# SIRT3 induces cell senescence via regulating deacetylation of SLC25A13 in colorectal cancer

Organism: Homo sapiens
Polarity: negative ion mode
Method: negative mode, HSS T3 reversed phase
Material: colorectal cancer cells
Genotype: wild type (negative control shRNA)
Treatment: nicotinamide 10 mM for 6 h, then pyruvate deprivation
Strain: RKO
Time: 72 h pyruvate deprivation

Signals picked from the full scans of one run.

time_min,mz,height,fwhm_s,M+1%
1.06,282.870,3.4e5,10,-
1.06,197.816,3.4e5,10,-
1.06,294.068,3.3e5,14,-
1.06,136.861,3.2e5,7,-
1.06,474.784,3.1e5,5,-
1.06,296.868,3.0e5,9,-
1.06,508.717,2.9e5,7,-
1.06,532.838,2.7e5,4,-
1.06,404.732,2.7e5,6,-
1.06,285.941,2.5e5,9,-
1.06,348.922,2.5e5,6,-
1.08,82.952,1.1e6,9,-
1.08,242.943,1.1e6,12,-
1.08,275.016,8.7e5,17,-
1.08,155.008,7.6e5,4,-
1.08,328.079,4.8e5,5,-
1.08,84.949,4.4e5,8,-
1.08,197.797,3.9e5,12,-
1.08,408.774,3.8e5,7,-
1.08,309.849,3.7e5,7,-
1.08,209.807,3.6e5,6,-
1.08,275.870,3.4e5,12,-
1.08,318.875,3.3e5,9,-
1.08,96.998,3.3e5,7,-
1.08,324.880,3.3e5,9,-
1.08,468.776,3.1e5,4,-
1.08,334.793,2.6e5,8,-
1.08,311.846,2.6e5,5,-
1.08,442.841,2.4e5,6,-
1.08,544.860,2.4e5,7,-
1.08,330.878,2.4e5,9,-
1.08,324.761,2.3e5,6,-
1.09,287.994,1.2e6,6,-
1.09,273.873,1.2e6,11,-
1.09,172.841,1.0e6,14,-
1.09,398.024,9.9e5,8,-
1.09,384.883,6.1e5,8,-
1.09,154.973,5.7e5,11,-
1.09,146.026,4.9e5,5,-
1.09,446.883,4.4e5,10,-
1.09,322.883,4.2e5,12,-
1.09,576.802,3.4e5,7,-
1.09,186.864,3.2e5,15,-
1.09,162.021,3.0e5,4,-
1.09,346.020,2.5e5,4,-
1.09,367.934,2.5e5,7,-
1.09,317.928,2.2e5,6,-
1.09,365.001,2.0e5,4,-
1.11,273.001,1.8e6,10,13
1.11,282.961,1.2e6,10,-
1.11,153.867,1.0e6,9,-
1.11,269.957,9.9e5,5,-
1.11,331.957,9.3e5,5,-
1.11,249.972,9.1e5,5,-
1.11,424.902,6.3e5,10,-
1.11,429.934,6.0e5,5,-
1.11,164.838,5.0e5,19,-
1.11,80.961,4.4e5,9,-
1.11,231.998,4.3e5,5,-
1.11,294.982,4.3e5,12,-
1.11,284.774,4.3e5,11,-
1.11,345.826,4.2e5,12,-
1.11,206.011,4.2e5,4,-
1.11,169.997,4.1e5,5,-
1.11,271.954,4.1e5,5,-
1.11,129.037,3.2e5,28,-
1.11,316.878,3.1e5,7,-
1.11,80.915,2.4e5,17,-
1.11,448.714,2.0e5,7,-
1.12,326.925,1.6e6,12,-
1.12,264.925,1.4e6,13,-
1.12,174.838,9.9e5,14,-
1.12,402.920,8.4e5,10,-
1.12,370.977,4.9e5,5,-
1.12,314.881,4.3e5,6,-
1.12,665.950,2.3e5,9,-
1.14,448.016,2.1e6,15,-
1.14,176.835,4.4e5,14,-
1.14,244.940,4.3e5,10,-
1.14,224.932,3.9e5,13,-
1.14,392.959,2.9e5,10,-
1.14,444.839,2.2e5,9,-
1.14,230.856,1.9e5,8,-
1.14,316.025,1.9e5,8,-
1.15,524.010,9.5e5,10,-
1.15,545.992,7.5e5,13,-
1.15,514.049,4.5e5,8,-
1.15,161.841,3.5e5,20,-
1.15,418.928,1.9e5,14,-
1.15,384.909,1.8e5,7,-
1.17,364.034,1.1e6,20,-
1.17,203.797,6.0e5,19,-
1.17,162.841,5.7e5,21,-
1.17,567.974,5.7e5,9,-
1.17,445.971,5.3e5,14,-
1.17,492.068,5.1e5,14,-
1.17,223.830,4.7e5,21,-
1.17,330.959,3.1e5,9,-
1.17,503.930,3.0e5,11,-
1.17,625.932,2.7e5,5,-
